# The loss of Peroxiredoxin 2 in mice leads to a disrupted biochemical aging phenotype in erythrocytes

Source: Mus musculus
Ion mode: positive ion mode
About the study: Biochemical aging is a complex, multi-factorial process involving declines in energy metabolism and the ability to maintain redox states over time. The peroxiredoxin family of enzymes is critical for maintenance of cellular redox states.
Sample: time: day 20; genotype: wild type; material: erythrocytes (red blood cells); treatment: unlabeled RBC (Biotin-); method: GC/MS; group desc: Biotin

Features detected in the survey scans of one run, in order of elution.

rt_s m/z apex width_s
729 69.1 1.9e5 1
729 133.1 1.9e5 1
729 201.2 1.7e5 1
729 130.1 1.6e5 1
729 315.2 1.5e5 2
729 217.2 1.4e5 2
729 71.2 1.3e5 1
729 83.1 1.1e5 1
729 95.1 1.1e5 1
729 81.1 1.1e5 1
729 67.1 1.0e5 1
729 215.2 1.0e5 2
729 340.3 1.0e5 1
729 56.1 9.1e4 2
729 313.3 9.0e4 1
729 97.0 9.0e4 2
729 54.3 8.0e4 1
729 283.3 7.9e4 1
729 297.4 7.6e4 1
729 96.1 6.4e4 3
729 98.3 6.3e4 1
729 144.2 1.1e5 1
729 143.2 9.5e4 1
729 185.2 9.4e4 1
730 205.9 1.2e5 2
730 300.1 7.3e4 2
731 315.2 7.7e4 2
731 131.1 7.8e4 1
731 160.4 7.6e4 1
731 113.7 6.0e4 1
732 174.1 2.5e5 1
732 206.5 2.0e5 3
732 146.2 1.2e5 1
732 173.4 1.1e5 2
732 145.2 9.9e4 2
732 172.3 9.9e4 1
732 115.2 9.7e4 1
732 100.1 8.5e4 1
732 201.3 7.3e4 1
732 129.3 6.9e4 2
